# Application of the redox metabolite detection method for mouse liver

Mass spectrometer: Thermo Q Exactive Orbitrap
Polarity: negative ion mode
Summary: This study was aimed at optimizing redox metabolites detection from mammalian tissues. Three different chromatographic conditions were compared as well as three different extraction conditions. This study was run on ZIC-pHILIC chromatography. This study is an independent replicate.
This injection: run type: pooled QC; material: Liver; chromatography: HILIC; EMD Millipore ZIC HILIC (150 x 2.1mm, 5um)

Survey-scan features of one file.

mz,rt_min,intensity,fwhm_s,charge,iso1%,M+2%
277.145,16.63,1.9e4,8,-,-,-
268.925,16.63,1.8e4,3,-,-,-
166.051,16.63,1.6e4,11,-,-,-
146.966,16.65,7.2e4,324,-,-,-
83.014,16.65,1.8e4,17,-,-,-
252.944,16.65,1.7e4,24,-,-,-
197.097,16.65,1.5e4,6,-,-,-
344.853,16.68,2.9e4,5,-,-,-
97.030,16.68,2.4e4,8,-,-,-
220.936,16.68,2.2e4,6,-,-,-
96.985,16.68,2.0e4,14,-,-,-
255.901,16.68,2.0e4,4,-,-,-
108.046,16.68,1.9e4,35,-,-,-
199.098,16.70,2.6e4,103,-,-,-
207.139,16.70,2.1e4,20,-,-,-
125.061,16.70,2.1e4,21,-,-,-
96.977,16.73,5.8e4,17,-,-,-
141.056,16.73,1.8e4,24,-,-,-
159.103,16.73,1.5e4,6,-,-,-
220.147,16.75,3.2e4,14,-,-,-
221.118,16.75,1.9e4,6,-,-,-
187.061,16.75,1.7e4,33,-,-,-
395.969,16.78,3.7e4,27,-,-,-
235.905,16.78,2.2e4,5,-,-,-
254.221,16.78,1.6e4,6,-,-,-
145.087,16.80,2.2e4,33,-,-,-
183.968,16.80,2.1e4,29,-,-,-
125.097,16.80,1.9e4,12,-,-,-
348.862,16.80,1.9e4,6,-,-,-
158.976,16.80,1.8e4,45,-,-,-
292.892,16.83,1.5e4,5,-,-,-
234.158,16.85,2.5e4,11,-,-,-
299.044,16.85,2.2e4,12,-,-,-
164.940,16.85,2.1e4,17,-,-,-
123.045,16.85,1.8e4,27,-,-,-
111.009,16.88,4.2e4,89,-,-,-
93.019,16.88,2.8e4,9,-,-,-
111.045,16.88,2.7e4,63,-,-,-
330.922,16.88,2.0e4,63,-,-,-
137.967,16.90,1.6e4,11,-,-,-
278.882,16.93,1.8e4,5,-,-,-
163.077,16.93,1.5e4,27,-,-,-
201.113,16.95,2.4e4,30,-,-,-
392.864,16.97,2.1e4,17,-,-,-
153.092,16.98,2.5e4,60,-,-,-
164.955,16.98,1.9e4,50,-,-,-
234.933,16.98,1.7e4,25,-,-,-
150.938,17.00,1.7e4,11,-,-,-
130.051,17.03,2.3e4,20,-,-,-
151.077,17.03,2.2e4,100,-,-,-
83.014,17.03,2.2e4,29,-,-,-
179.056,17.03,1.7e4,15,-,-,-
280.207,17.03,1.5e4,20,-,-,-
306.985,17.05,2.4e4,4,-,-,-
211.134,17.05,2.2e4,45,-,-,-
255.919,17.05,2.1e4,6,-,-,-
188.955,17.05,2.0e4,56,-,-,-
328.888,17.05,2.0e4,32,-,-,-
116.035,17.08,2.2e4,62,-,-,-
252.944,17.08,1.8e4,7,-,-,-
406.903,17.10,7.0e4,199,-,-,-
73.030,17.10,7.1e4,113,-,-,-
223.134,17.10,2.3e4,8,-,-,-
114.020,17.10,2.2e4,77,-,-,-
315.886,17.10,1.7e4,5,-,-,-
169.098,17.13,2.2e4,30,-,-,-
135.945,17.13,2.0e4,9,-,-,-
139.077,17.13,1.5e4,11,-,-,-
211.134,17.15,1.8e4,18,-,-,-
309.174,17.15,1.7e4,5,-,-,-
154.972,17.15,1.7e4,20,-,-,-
235.905,17.15,1.6e4,9,-,-,-
249.171,17.15,1.5e4,8,-,-,-
130.096,17.18,2.1e4,9,-,-,-
212.075,17.18,1.6e4,12,-,-,-
149.061,17.18,1.6e4,24,-,-,-
168.013,17.20,2.0e4,18,-,-,-
197.155,17.20,1.9e4,17,-,-,-
123.009,17.20,1.9e4,29,-,-,-
316.883,17.20,1.6e4,9,-,-,-
223.077,17.20,1.5e4,14,-,-,-
143.035,17.23,2.7e4,100,-,-,-
208.954,17.23,2.1e4,17,-,-,-
179.056,17.23,2.0e4,6,-,-,-
126.020,17.23,1.7e4,24,-,-,-
191.020,17.23,1.6e4,18,-,-,-
306.985,17.25,7.0e4,3,-,-,-
116.960,17.25,6.8e4,6,-,-,-
115.004,17.25,4.2e4,11,-,-,-
310.878,17.25,4.1e4,8,-,-,-
182.010,17.25,4.0e4,21,-,-,-
350.870,17.25,2.8e4,3,-,-,-
278.881,17.25,2.5e4,5,-,-,-
344.853,17.25,2.4e4,14,-,-,-
167.038,17.25,2.2e4,45,-,-,-
144.976,17.25,2.1e4,23,-,-,-
94.030,17.25,1.8e4,24,-,-,-
416.842,17.25,1.8e4,9,-,-,-
139.015,17.25,1.6e4,20,-,-,-
227.129,17.25,1.6e4,10,-,-,-
